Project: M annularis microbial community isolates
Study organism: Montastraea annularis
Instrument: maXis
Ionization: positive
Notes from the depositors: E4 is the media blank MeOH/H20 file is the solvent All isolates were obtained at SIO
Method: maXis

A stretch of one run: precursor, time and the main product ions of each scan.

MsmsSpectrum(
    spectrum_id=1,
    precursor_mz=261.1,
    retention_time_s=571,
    peaks=[(261.1, 100), (218.2, 62), (231.6, 61), (199.1, 54), (182.0, 51), (162.9, 50), (248.1, 50), (202.1, 50), (209.6, 50), (212.9, 50), (246.1, 48), (212.9, 47), (195.5, 45), (131.0, 40), (213.9, 39), (237.0, 38), (247.1, 36), (241.0, 34)]
)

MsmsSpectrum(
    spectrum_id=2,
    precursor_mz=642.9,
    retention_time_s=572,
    peaks=[(355.4, 100), (643.2, 90), (257.4, 83), (583.2, 79), (448.9, 76), (640.6, 76), (594.8, 74), (640.0, 74), (642.9, 71), (640.5, 69), (342.4, 67), (387.2, 67), (509.9, 67), (596.7, 67), (596.8, 62), (602.5, 62), (451.3, 59), (480.8, 59)]
)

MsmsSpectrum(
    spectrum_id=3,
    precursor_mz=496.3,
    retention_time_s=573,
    peaks=[(450.9, 100), (434.9, 88), (451.8, 88), (453.2, 87), (282.1, 85), (225.3, 83), (402.9, 83), (283.4, 79), (452.3, 79), (476.8, 79), (96.7, 77), (403.9, 77), (462.8, 75), (481.8, 75), (420.2, 71), (201.1, 69), (289.9, 69), (455.1, 69)]
)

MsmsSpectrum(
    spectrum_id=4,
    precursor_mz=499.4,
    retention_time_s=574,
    peaks=[(499.4, 100), (499.4, 26), (380.4, 23), (392.9, 22), (450.9, 22), (226.9, 22), (129.0, 20), (451.6, 20), (368.8, 20), (457.1, 19), (499.3, 19), (407.8, 18), (123.7, 17), (354.9, 17), (496.8, 16), (363.9, 15), (497.3, 15), (390.9, 15)]
)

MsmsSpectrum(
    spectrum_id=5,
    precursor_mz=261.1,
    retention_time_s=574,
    peaks=[(261.1, 100), (255.0, 66), (212.9, 37), (235.9, 34), (220.9, 32), (199.9, 32), (239.9, 30), (261.2, 28), (192.9, 27), (194.9, 27), (198.9, 27), (147.1, 26), (197.3, 25), (248.9, 25), (261.1, 23), (134.0, 20), (217.1, 15), (226.6, 12)]
)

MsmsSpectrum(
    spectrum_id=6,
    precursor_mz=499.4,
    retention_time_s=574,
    peaks=[(499.4, 100), (417.3, 27), (117.1, 25), (371.2, 25), (341.2, 23), (455.3, 22), (362.9, 22), (224.7, 21), (405.9, 21), (432.8, 21), (478.4, 21), (425.3, 20), (226.9, 19), (455.2, 19), (390.8, 18), (289.0, 17), (381.8, 17), (382.7, 17)]
)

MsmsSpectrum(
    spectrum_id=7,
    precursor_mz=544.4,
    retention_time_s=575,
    peaks=[(541.4, 100), (454.8, 91), (509.3, 87), (332.8, 85), (374.9, 79), (394.9, 79), (542.5, 79), (419.8, 77), (497.2, 72), (430.8, 70), (474.4, 68), (480.8, 68), (498.3, 66), (544.4, 64), (507.5, 60), (318.9, 53), (393.2, 53), (541.1, 53)]
)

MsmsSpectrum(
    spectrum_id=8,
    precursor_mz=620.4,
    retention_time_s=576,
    peaks=[(620.4, 100), (617.5, 18), (227.0, 16), (560.8, 15), (494.3, 15), (462.8, 13), (617.4, 13), (570.8, 13), (289.0, 12), (472.8, 12), (559.2, 12), (559.3, 12), (482.8, 12), (554.8, 12), (555.0, 12), (219.1, 12), (288.9, 12), (424.3, 11)]
)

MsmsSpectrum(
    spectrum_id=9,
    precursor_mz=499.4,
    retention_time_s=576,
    peaks=[(499.4, 100), (131.1, 28), (456.2, 28), (384.9, 28), (496.8, 27), (475.9, 26), (248.6, 25), (499.2, 24), (318.9, 24), (499.4, 24), (304.9, 23), (415.2, 23), (227.0, 22), (460.8, 22), (227.0, 21), (458.3, 21), (479.8, 21), (496.3, 20)]
)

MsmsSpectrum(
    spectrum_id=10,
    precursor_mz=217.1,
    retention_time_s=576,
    peaks=[(217.1, 100), (204.6, 32), (173.9, 31), (203.7, 31), (157.0, 28), (133.0, 27), (173.1, 25), (200.9, 24), (217.2, 24), (184.9, 24), (174.1, 21), (212.7, 21), (188.4, 8)]
)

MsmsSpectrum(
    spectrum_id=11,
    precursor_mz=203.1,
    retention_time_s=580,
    peaks=[(139.0, 100), (155.0, 86), (141.9, 83), (182.9, 83), (158.0, 72), (183.0, 72), (96.9, 67), (178.0, 66), (173.5, 55), (159.0, 52), (203.2, 48), (192.1, 38), (195.9, 9)]
)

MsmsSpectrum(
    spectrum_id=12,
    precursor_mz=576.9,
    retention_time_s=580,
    peaks=[(576.9, 100), (528.8, 46), (537.6, 40), (468.8, 34), (574.4, 34), (393.9, 31), (410.9, 31), (558.8, 31), (486.8, 30), (573.4, 30), (312.9, 30), (466.8, 29), (357.3, 28), (574.5, 26), (416.2, 25), (416.9, 24), (516.8, 24), (558.3, 24)]
)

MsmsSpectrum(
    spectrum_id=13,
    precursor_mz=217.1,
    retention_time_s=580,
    peaks=[(217.1, 100), (135.1, 39), (217.1, 37), (217.1, 29), (132.1, 28), (187.0, 23), (180.9, 18)]
)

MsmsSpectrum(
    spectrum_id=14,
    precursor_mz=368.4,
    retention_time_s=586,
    peaks=[(368.4, 100), (303.1, 53), (207.9, 48), (303.2, 48), (268.3, 41), (278.9, 35), (252.9, 32), (358.9, 32), (319.9, 31), (243.2, 27), (359.3, 25), (194.1, 17), (341.2, 16), (326.0, 14), (169.3, 5)]
)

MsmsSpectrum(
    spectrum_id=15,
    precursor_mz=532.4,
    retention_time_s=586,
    peaks=[(532.4, 100), (489.8, 72), (508.8, 70), (468.0, 61), (400.8, 60), (484.8, 60), (495.8, 60), (529.4, 59), (337.9, 57), (116.2, 56), (220.9, 56), (368.1, 56), (475.4, 55), (506.8, 54), (530.3, 53), (469.2, 51), (489.2, 51), (172.1, 49)]
)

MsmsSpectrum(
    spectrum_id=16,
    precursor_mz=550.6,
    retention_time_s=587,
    peaks=[(550.6, 100), (245.6, 50), (505.8, 37), (276.9, 36), (451.3, 35), (497.3, 35), (233.3, 34), (507.8, 34), (418.6, 33), (548.8, 33), (441.2, 32), (324.8, 30), (266.0, 28), (550.8, 26), (484.8, 26), (221.9, 25), (238.9, 25), (462.8, 25)]
)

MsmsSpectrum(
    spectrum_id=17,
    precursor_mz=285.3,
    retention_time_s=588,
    peaks=[(285.3, 100), (257.1, 53), (200.9, 46), (160.3, 44), (285.2, 42), (251.1, 40), (247.1, 40), (260.2, 40), (135.1, 35), (229.2, 35), (126.0, 34), (153.2, 34), (222.9, 34), (239.9, 34), (270.1, 34), (103.1, 33), (283.2, 31), (285.2, 31)]
)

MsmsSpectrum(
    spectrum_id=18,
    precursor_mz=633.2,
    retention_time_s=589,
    peaks=[(633.2, 100), (598.4, 25), (631.4, 19), (431.9, 19), (290.6, 19), (329.2, 18), (212.1, 16), (465.5, 15), (518.8, 14), (546.4, 14), (311.2, 13), (322.8, 13), (325.2, 12), (363.2, 12), (487.3, 12), (566.2, 12), (586.8, 12), (594.2, 12)]
)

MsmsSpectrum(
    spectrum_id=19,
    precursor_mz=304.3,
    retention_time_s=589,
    peaks=[(304.3, 100), (242.6, 55), (155.1, 49), (304.2, 41), (176.6, 38), (238.9, 38), (265.9, 37), (304.1, 35), (211.9, 31), (250.0, 28), (283.2, 13), (278.5, 5)]
)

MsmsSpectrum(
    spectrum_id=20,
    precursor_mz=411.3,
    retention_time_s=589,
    peaks=[(341.2, 100), (371.2, 62), (324.2, 62), (283.3, 50), (225.8, 46), (411.3, 44), (342.3, 38), (359.2, 38), (374.8, 38), (278.9, 37), (347.1, 37), (374.2, 37), (164.0, 36), (320.1, 36), (397.2, 36), (355.8, 34), (360.3, 32), (370.9, 32)]
)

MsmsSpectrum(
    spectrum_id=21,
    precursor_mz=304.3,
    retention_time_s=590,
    peaks=[(304.3, 100), (281.9, 21), (285.3, 20), (177.1, 19), (292.4, 19), (166.9, 17), (304.3, 17), (243.0, 17), (257.9, 15), (263.9, 15), (292.1, 15), (262.2, 14), (302.3, 13), (122.7, 12), (212.2, 12), (302.0, 12), (302.2, 10), (304.4, 7)]
)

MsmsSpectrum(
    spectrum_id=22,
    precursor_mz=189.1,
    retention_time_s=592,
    peaks=[(189.1, 100), (170.1, 35), (150.1, 35), (171.1, 33), (145.0, 31), (150.0, 28), (143.0, 24), (118.0, 23), (118.7, 19), (147.9, 18), (129.0, 13), (122.4, 4)]
)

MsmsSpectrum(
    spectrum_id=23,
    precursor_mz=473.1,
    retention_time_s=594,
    peaks=[(471.3, 100), (439.1, 47), (471.1, 46), (173.1, 35), (220.9, 35), (473.1, 34), (469.2, 33), (472.8, 33), (235.0, 32), (450.3, 31), (473.4, 31), (425.9, 30), (411.8, 30), (429.4, 29), (424.8, 28), (407.8, 28), (470.8, 28), (469.8, 27)]
)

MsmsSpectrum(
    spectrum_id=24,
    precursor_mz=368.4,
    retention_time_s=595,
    peaks=[(368.4, 100), (235.7, 54), (149.2, 47), (317.6, 46), (348.2, 44), (300.9, 43), (244.3, 41), (359.2, 40), (342.2, 39), (345.8, 38), (189.8, 36), (368.2, 36), (181.5, 29), (341.2, 29), (368.2, 29), (366.2, 26), (324.9, 24), (326.5, 20)]
)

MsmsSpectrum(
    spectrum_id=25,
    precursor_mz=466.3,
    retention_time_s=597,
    peaks=[(466.3, 100), (193.1, 33), (396.9, 29), (334.9, 24), (367.8, 23), (466.4, 23), (302.2, 21), (327.9, 20), (463.3, 20), (361.4, 20), (438.2, 20), (463.8, 20), (151.9, 19), (424.3, 19), (438.8, 18), (466.2, 18), (381.2, 17), (384.2, 17)]
)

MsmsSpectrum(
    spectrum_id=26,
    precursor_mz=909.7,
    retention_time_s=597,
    peaks=[(909.6, 100), (694.3, 19), (438.7, 16), (820.7, 14), (389.4, 14), (701.2, 13), (909.8, 12), (742.7, 12), (434.9, 11), (666.7, 11), (909.4, 10), (589.8, 10), (846.1, 10), (592.7, 10), (491.2, 10), (907.2, 10), (822.8, 9), (419.3, 9)]
)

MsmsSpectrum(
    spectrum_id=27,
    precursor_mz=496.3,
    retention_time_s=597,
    peaks=[(496.3, 100), (227.0, 87), (451.8, 87), (346.5, 60), (466.3, 55), (399.4, 51), (467.8, 48), (493.4, 44), (240.9, 43), (300.9, 40), (368.9, 40), (402.9, 40), (455.1, 40), (493.3, 40), (450.8, 39), (344.8, 35), (362.9, 35), (452.8, 35)]
)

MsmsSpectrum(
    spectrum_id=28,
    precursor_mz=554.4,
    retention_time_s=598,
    peaks=[(554.4, 100), (464.3, 41), (550.6, 39), (243.2, 37), (552.3, 32), (472.2, 31), (513.2, 30), (551.4, 27), (189.9, 26), (226.9, 24), (370.9, 24), (379.9, 24), (355.1, 24), (398.9, 23), (554.0, 23), (506.8, 22), (551.6, 21), (280.9, 20)]
)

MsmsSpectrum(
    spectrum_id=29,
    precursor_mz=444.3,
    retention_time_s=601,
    peaks=[(444.3, 100), (401.2, 54), (247.1, 50), (442.3, 49), (184.9, 47), (262.9, 43), (343.8, 42), (401.2, 42), (442.3, 42), (359.2, 41), (411.2, 41), (441.3, 38), (399.8, 36), (382.3, 34), (305.9, 33), (323.2, 33), (376.8, 33), (442.2, 33)]
)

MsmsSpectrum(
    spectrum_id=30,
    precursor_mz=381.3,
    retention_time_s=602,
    peaks=[(381.3, 100), (331.2, 52), (351.2, 50), (247.2, 49), (140.9, 46), (342.6, 46), (189.1, 45), (335.9, 43), (199.1, 42), (356.9, 39), (379.3, 38), (331.3, 37), (227.0, 34), (334.1, 32), (219.9, 24), (313.2, 22), (381.4, 20)]
)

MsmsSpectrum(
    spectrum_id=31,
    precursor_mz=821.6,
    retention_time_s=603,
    peaks=[(821.6, 100), (560.7, 21), (775.8, 19), (752.9, 19), (311.1, 18), (710.7, 16), (369.3, 16), (475.2, 15), (480.9, 15), (722.7, 15), (753.4, 15), (783.8, 15), (703.2, 14), (417.0, 13), (442.8, 13), (683.8, 12), (732.7, 12), (645.0, 12)]
)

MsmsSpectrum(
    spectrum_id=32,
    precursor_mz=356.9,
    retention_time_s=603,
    peaks=[(357.1, 100), (334.9, 71), (326.8, 59), (341.3, 56), (185.1, 53), (186.8, 53), (285.0, 51), (288.9, 47), (220.9, 46), (222.9, 45), (312.9, 45), (200.9, 41), (267.3, 41), (355.3, 41), (322.9, 39), (331.2, 39), (194.9, 37), (240.9, 37)]
)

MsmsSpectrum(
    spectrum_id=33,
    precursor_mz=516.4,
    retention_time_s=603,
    peaks=[(516.4, 100), (223.0, 54), (441.3, 53), (471.8, 52), (446.8, 50), (311.1, 47), (378.9, 47), (430.3, 47), (284.9, 43), (222.9, 41), (344.8, 41), (395.2, 41), (227.0, 40), (346.9, 39), (364.8, 38), (452.8, 38), (472.8, 38), (229.1, 36)]
)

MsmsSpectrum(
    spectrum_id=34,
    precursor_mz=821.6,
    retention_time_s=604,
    peaks=[(821.6, 100), (818.1, 17), (546.7, 12), (196.0, 12), (717.7, 12), (772.7, 12), (723.1, 11), (730.7, 11), (510.2, 10), (746.4, 10), (413.3, 10), (631.6, 10), (776.8, 10), (784.7, 10), (602.8, 10), (819.9, 10), (711.7, 10), (766.2, 10)]
)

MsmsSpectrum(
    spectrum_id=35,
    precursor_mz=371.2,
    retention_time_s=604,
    peaks=[(369.4, 100), (368.4, 49), (342.9, 46), (195.1, 45), (233.1, 45), (356.3, 45), (349.2, 44), (290.3, 39), (238.0, 38), (371.2, 37), (329.3, 36), (369.3, 35), (369.3, 34), (369.3, 31), (311.2, 28), (350.4, 27), (369.1, 27), (338.2, 25)]
)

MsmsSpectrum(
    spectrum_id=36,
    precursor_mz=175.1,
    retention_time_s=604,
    peaks=[(175.1, 100), (133.1, 50), (135.1, 44), (159.1, 39), (157.0, 35), (161.1, 34), (146.1, 33), (173.1, 25), (175.0, 17), (121.6, 12)]
)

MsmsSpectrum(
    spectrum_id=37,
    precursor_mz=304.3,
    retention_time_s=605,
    peaks=[(304.3, 100), (212.2, 32), (304.2, 24), (274.9, 21), (199.1, 18), (239.9, 18), (304.0, 18), (261.9, 17), (185.9, 17), (200.9, 14), (175.0, 11), (275.0, 11), (288.0, 9)]
)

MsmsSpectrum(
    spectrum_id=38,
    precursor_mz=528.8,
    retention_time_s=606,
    peaks=[(134.3, 100), (362.9, 100), (342.8, 91), (327.9, 86), (468.8, 86), (222.9, 84), (393.0, 84), (123.1, 81), (444.9, 74), (469.9, 74), (521.4, 74), (200.9, 72), (252.6, 70), (527.3, 68), (444.8, 65), (343.2, 61), (357.1, 60), (398.9, 56)]
)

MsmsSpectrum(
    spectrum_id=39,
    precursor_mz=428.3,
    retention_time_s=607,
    peaks=[(362.8, 100), (425.3, 93), (227.0, 82), (123.1, 62), (210.0, 62), (338.2, 62), (311.3, 61), (159.0, 58), (385.2, 57), (273.5, 54), (291.4, 53), (428.3, 53), (327.0, 51), (140.9, 50), (171.1, 49), (227.0, 49), (407.9, 49), (371.1, 47)]
)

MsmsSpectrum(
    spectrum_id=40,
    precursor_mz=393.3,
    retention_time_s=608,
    peaks=[(393.3, 100), (167.0, 52), (149.0, 45), (310.9, 36), (314.4, 36), (150.0, 30), (270.8, 25), (329.2, 25), (350.7, 25), (393.2, 21), (332.9, 21), (349.2, 21), (297.2, 20), (350.3, 20), (351.2, 19), (255.9, 19), (359.2, 19), (352.9, 18)]
)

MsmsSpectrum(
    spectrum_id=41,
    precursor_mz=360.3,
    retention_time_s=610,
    peaks=[(360.3, 100), (149.0, 46), (121.1, 39), (353.1, 35), (309.2, 34), (221.9, 34), (159.0, 33), (163.0, 33), (210.9, 33), (286.3, 31), (227.0, 30), (360.4, 30), (341.3, 30), (319.9, 27), (322.8, 25), (296.9, 24), (321.9, 24), (339.9, 23)]
)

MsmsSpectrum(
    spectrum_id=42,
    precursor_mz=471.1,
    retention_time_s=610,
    peaks=[(471.1, 100), (198.0, 70), (471.3, 67), (413.3, 57), (469.3, 55), (170.9, 53), (435.8, 47), (467.8, 47), (292.9, 46), (414.3, 46), (365.2, 45), (345.3, 43), (471.4, 43), (424.8, 41), (104.2, 40), (173.1, 38), (226.3, 38), (266.0, 38)]
)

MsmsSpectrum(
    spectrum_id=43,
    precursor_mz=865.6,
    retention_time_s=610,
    peaks=[(865.6, 100), (668.2, 50), (653.2, 48), (137.6, 45), (798.3, 44), (353.1, 42), (658.7, 41), (505.7, 40), (790.8, 37), (626.1, 36), (715.7, 36), (414.3, 35), (776.7, 35), (355.1, 34), (790.2, 34), (863.6, 34), (615.4, 33), (863.7, 33)]
)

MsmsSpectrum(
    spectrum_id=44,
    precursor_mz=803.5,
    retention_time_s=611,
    peaks=[(413.3, 100), (414.3, 38), (413.4, 19), (322.7, 19), (324.3, 19), (626.5, 16), (301.1, 16), (525.3, 15), (431.3, 15), (735.5, 13), (171.0, 13), (415.3, 13), (540.2, 13), (582.7, 13), (723.5, 13), (531.9, 13), (588.2, 13), (715.7, 13)]
)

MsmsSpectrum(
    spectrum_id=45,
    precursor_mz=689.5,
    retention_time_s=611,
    peaks=[(689.5, 100), (641.7, 32), (655.2, 29), (616.7, 27), (462.8, 26), (413.3, 25), (591.8, 25), (301.1, 23), (574.8, 23), (144.6, 22), (240.9, 22), (617.2, 22), (688.0, 22), (489.3, 22), (559.4, 21), (271.1, 20), (656.9, 19), (387.6, 19)]
)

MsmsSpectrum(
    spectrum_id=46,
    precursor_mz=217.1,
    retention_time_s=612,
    peaks=[(217.1, 100), (197.7, 36), (192.5, 35), (165.1, 28), (120.1, 22), (200.9, 18), (215.2, 16), (131.9, 15), (101.0, 14), (217.3, 10), (199.8, 3)]
)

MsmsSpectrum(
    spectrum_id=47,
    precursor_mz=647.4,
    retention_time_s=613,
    peaks=[(647.4, 100), (645.5, 50), (427.8, 43), (398.9, 37), (647.5, 34), (602.8, 33), (368.8, 32), (434.8, 30), (558.8, 30), (605.5, 30), (458.9, 29), (362.9, 29), (303.8, 28), (374.9, 28), (434.2, 28), (644.9, 28), (450.7, 27), (610.5, 27)]
)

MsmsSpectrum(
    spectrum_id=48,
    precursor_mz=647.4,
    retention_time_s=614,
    peaks=[(647.4, 100), (645.5, 52), (645.2, 35), (178.1, 33), (566.3, 33), (227.0, 32), (335.9, 32), (630.2, 31), (552.8, 29), (592.3, 27), (372.9, 26), (466.9, 26), (419.8, 25), (644.8, 25), (382.8, 24), (391.8, 24), (558.8, 24), (508.5, 23)]
)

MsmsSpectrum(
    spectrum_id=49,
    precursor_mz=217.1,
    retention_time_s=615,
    peaks=[(217.1, 100), (200.9, 23), (143.9, 20), (184.1, 19), (188.1, 16), (145.1, 14), (215.2, 13), (215.1, 12), (159.4, 10), (217.0, 10), (134.1, 9), (171.2, 9), (173.1, 5), (217.2, 4), (161.7, 2), (144.2, 2)]
)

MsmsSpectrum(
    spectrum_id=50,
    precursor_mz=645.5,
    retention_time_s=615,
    peaks=[(645.5, 100), (330.9, 23), (575.3, 18), (278.9, 15), (185.1, 14), (392.9, 14), (299.0, 14), (536.8, 14), (597.8, 13), (562.8, 13), (645.4, 13), (408.8, 13), (507.4, 13), (507.8, 13), (600.8, 13), (372.2, 12), (582.8, 12), (240.9, 12)]
)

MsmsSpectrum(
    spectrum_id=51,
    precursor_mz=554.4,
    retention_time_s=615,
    peaks=[(551.6, 100), (420.9, 76), (551.4, 73), (554.4, 52), (414.4, 50), (254.1, 49), (199.0, 48), (461.8, 48), (423.3, 45), (554.3, 43), (444.9, 41), (422.1, 39), (489.8, 38), (241.1, 35), (330.9, 35), (375.7, 35), (413.2, 34), (471.8, 34)]
)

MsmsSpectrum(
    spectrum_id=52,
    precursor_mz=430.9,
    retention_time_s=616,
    peaks=[(226.9, 100), (273.2, 33), (429.3, 30), (431.3, 27), (429.3, 24), (151.5, 23), (368.9, 23), (159.0, 22), (312.9, 22), (387.2, 21), (431.2, 21), (324.9, 20), (278.9, 20), (340.9, 20), (409.2, 19), (429.4, 18), (316.9, 18), (367.8, 18)]
)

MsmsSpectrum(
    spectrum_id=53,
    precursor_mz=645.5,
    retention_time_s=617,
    peaks=[(645.5, 100), (642.4, 11), (390.9, 9), (461.2, 9), (518.3, 8), (595.8, 8), (601.8, 8), (385.2, 7), (407.2, 7), (582.7, 7), (623.2, 7), (139.1, 7), (359.2, 7), (374.3, 7), (606.9, 7), (620.3, 7), (363.3, 7), (645.7, 7)]
)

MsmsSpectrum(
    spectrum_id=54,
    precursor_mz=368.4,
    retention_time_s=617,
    peaks=[(368.4, 100), (368.5, 25), (283.3, 24), (344.1, 24), (303.2, 22), (146.5, 20), (299.1, 20), (366.2, 20), (240.9, 19), (342.9, 19), (299.3, 18), (368.3, 18), (282.9, 17), (284.9, 17), (285.0, 17), (324.3, 13), (366.3, 9), (302.3, 6)]
)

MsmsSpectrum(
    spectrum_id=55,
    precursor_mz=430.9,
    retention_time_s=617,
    peaks=[(227.0, 100), (359.1, 26), (95.1, 25), (364.9, 25), (324.3, 24), (332.2, 24), (408.9, 22), (368.9, 21), (316.8, 21), (135.1, 21), (311.3, 21), (365.8, 21), (415.1, 20), (300.9, 20), (429.3, 19), (228.0, 19), (150.6, 18), (389.0, 18)]
)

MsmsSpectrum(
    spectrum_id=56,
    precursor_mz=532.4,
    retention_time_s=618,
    peaks=[(532.4, 100), (532.4, 77), (400.9, 53), (398.8, 51), (529.3, 48), (530.4, 46), (401.8, 45), (467.3, 45), (416.8, 40), (444.3, 40), (525.3, 40), (532.5, 40), (529.4, 38), (292.9, 37), (382.9, 35), (465.2, 35), (123.6, 33), (226.9, 32)]
)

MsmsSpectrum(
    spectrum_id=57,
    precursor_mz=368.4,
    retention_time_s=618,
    peaks=[(368.4, 100), (325.1, 21), (354.2, 21), (291.8, 20), (305.6, 19), (321.1, 18), (366.7, 17), (272.9, 17), (288.9, 16), (368.1, 14), (368.2, 14), (287.8, 9), (289.6, 7), (202.0, 7), (302.9, 6)]
)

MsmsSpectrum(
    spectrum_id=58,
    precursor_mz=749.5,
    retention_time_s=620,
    peaks=[(749.5, 100), (432.8, 50), (615.8, 50), (641.2, 50), (683.3, 50), (298.9, 49), (343.9, 48), (276.9, 47), (697.1, 44), (590.7, 43), (749.4, 42), (593.2, 40), (673.4, 39), (164.9, 38), (368.9, 38), (502.8, 38), (749.6, 38), (480.8, 37)]
)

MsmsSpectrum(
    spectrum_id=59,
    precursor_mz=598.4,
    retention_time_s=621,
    peaks=[(598.4, 100), (595.4, 96), (551.9, 91), (206.1, 61), (554.4, 56), (562.9, 56), (583.8, 53), (598.6, 52), (506.8, 49), (562.7, 49), (594.1, 48), (239.1, 47), (388.9, 45), (534.8, 44), (322.9, 43), (398.9, 43), (375.2, 40), (534.9, 40)]
)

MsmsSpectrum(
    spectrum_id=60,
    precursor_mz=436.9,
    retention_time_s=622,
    peaks=[(437.2, 100), (435.2, 51), (302.9, 50), (195.1, 45), (362.3, 45), (356.0, 43), (288.9, 40), (334.0, 35), (308.6, 30), (394.3, 29), (412.3, 28), (322.9, 26), (352.9, 26), (390.9, 26), (370.9, 24), (306.9, 21), (324.9, 13), (376.1, 13)]
)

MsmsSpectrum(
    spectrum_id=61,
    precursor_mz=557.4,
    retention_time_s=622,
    peaks=[(557.4, 100), (554.4, 37), (554.9, 31), (555.8, 27), (366.9, 20), (222.9, 19), (398.9, 18), (242.9, 18), (510.9, 16), (512.9, 16), (330.9, 15), (549.6, 15), (292.9, 15), (400.8, 15), (376.9, 14), (392.8, 14), (459.2, 14), (217.1, 14)]
)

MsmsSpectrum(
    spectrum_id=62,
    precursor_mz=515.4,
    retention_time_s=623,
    peaks=[(513.4, 100), (450.8, 40), (483.7, 26), (227.0, 24), (159.0, 23), (447.3, 22), (482.3, 22), (469.8, 21), (242.9, 20), (452.3, 20), (259.1, 19), (452.8, 19), (332.9, 19), (404.8, 18), (515.4, 18), (400.8, 18), (175.0, 17), (433.9, 17)]
)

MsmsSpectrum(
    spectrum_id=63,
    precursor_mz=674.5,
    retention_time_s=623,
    peaks=[(534.5, 100), (599.7, 67), (362.9, 60), (362.9, 59), (532.8, 57), (671.0, 57), (278.9, 56), (615.4, 55), (266.0, 51), (400.9, 51), (672.9, 51), (555.4, 46), (585.3, 46), (608.8, 46), (322.9, 45), (404.8, 45), (418.2, 45), (533.5, 45)]
)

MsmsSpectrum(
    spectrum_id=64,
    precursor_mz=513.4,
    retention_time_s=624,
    peaks=[(513.4, 100), (510.3, 31), (511.8, 21), (510.8, 19), (513.5, 17), (468.8, 17), (385.0, 16), (511.3, 15), (266.1, 14), (513.3, 14), (429.1, 12), (308.9, 11), (198.0, 11), (256.2, 11), (452.9, 11), (242.9, 11), (406.8, 11), (511.3, 11)]
)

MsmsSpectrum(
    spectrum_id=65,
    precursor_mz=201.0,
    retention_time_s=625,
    peaks=[(144.0, 100), (201.1, 98), (128.8, 92), (178.0, 92), (172.0, 81), (159.0, 79), (185.1, 79), (199.1, 75), (185.1, 69), (201.2, 67), (138.9, 50), (156.4, 29), (171.1, 19)]
)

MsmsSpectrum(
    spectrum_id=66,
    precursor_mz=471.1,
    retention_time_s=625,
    peaks=[(469.4, 100), (269.0, 35), (174.1, 33), (469.5, 31), (331.2, 30), (172.1, 27), (450.8, 25), (471.3, 25), (130.0, 25), (446.8, 24), (468.3, 23), (471.1, 21), (471.2, 21), (469.3, 20), (369.2, 19), (436.8, 19), (471.4, 19), (469.0, 17)]
)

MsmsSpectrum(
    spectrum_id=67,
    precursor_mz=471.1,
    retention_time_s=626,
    peaks=[(469.4, 100), (469.3, 31), (387.2, 16), (399.1, 15), (345.2, 15), (461.3, 14), (466.4, 14), (471.4, 14), (218.9, 13), (340.8, 13), (389.2, 13), (428.8, 13), (471.3, 13), (471.1, 13), (289.1, 12), (403.2, 12), (341.6, 12), (469.2, 11)]
)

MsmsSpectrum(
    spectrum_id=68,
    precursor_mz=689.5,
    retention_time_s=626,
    peaks=[(689.5, 100), (421.4, 71), (689.4, 64), (390.9, 63), (539.8, 61), (626.8, 59), (656.4, 59), (242.9, 56), (486.9, 56), (578.9, 56), (354.9, 55), (626.3, 55), (558.8, 49), (686.7, 49), (505.3, 48), (547.7, 48), (590.1, 48), (597.8, 48)]
)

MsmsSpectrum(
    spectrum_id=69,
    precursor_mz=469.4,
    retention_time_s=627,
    peaks=[(469.4, 100), (467.3, 23), (466.3, 15), (340.8, 12), (267.0, 10), (240.9, 10), (221.9, 10), (456.8, 10), (116.1, 9), (305.9, 9), (266.0, 9), (409.3, 9), (469.5, 9), (275.9, 8), (172.1, 8), (398.9, 8), (421.9, 8), (437.2, 8)]
)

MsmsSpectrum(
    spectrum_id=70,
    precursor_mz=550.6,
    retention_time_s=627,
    peaks=[(550.6, 100), (460.8, 84), (473.4, 84), (367.8, 81), (222.9, 80), (504.9, 77), (301.0, 73), (377.2, 72), (548.3, 72), (322.9, 70), (550.7, 70), (276.9, 69), (526.2, 67), (420.8, 66), (467.8, 62), (478.3, 62), (241.9, 61), (485.8, 61)]
)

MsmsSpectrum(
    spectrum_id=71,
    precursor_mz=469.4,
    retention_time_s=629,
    peaks=[(469.4, 100), (407.9, 17), (227.0, 17), (237.4, 16), (466.3, 15), (126.3, 15), (469.3, 14), (466.8, 13), (467.3, 13), (425.3, 12), (469.3, 12), (189.0, 10), (467.2, 10), (371.2, 8), (427.2, 8), (360.9, 6), (407.8, 6), (280.8, 4)]
)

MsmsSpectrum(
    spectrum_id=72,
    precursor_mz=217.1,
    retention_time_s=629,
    peaks=[(217.1, 100), (176.1, 41), (215.1, 34), (200.9, 31), (178.2, 27), (174.1, 24), (181.2, 11), (172.1, 9), (167.2, 4), (152.7, 4)]
)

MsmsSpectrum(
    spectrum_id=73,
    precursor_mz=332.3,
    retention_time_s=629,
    peaks=[(332.3, 100), (198.0, 61), (199.9, 44), (240.3, 39), (290.9, 35), (332.2, 33), (144.7, 31), (225.5, 30), (329.2, 30), (226.9, 30), (222.9, 27), (293.0, 27), (326.0, 27), (162.0, 13), (156.9, 6), (111.1, 5)]
)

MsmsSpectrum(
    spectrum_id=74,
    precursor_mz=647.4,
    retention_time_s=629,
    peaks=[(645.5, 100), (647.4, 56), (280.9, 36), (381.0, 36), (596.7, 35), (382.8, 33), (535.8, 32), (404.8, 32), (512.7, 32), (558.8, 32), (184.9, 31), (367.3, 31), (380.9, 31), (558.8, 31), (611.3, 30), (348.9, 29), (516.8, 29), (220.9, 28)]
)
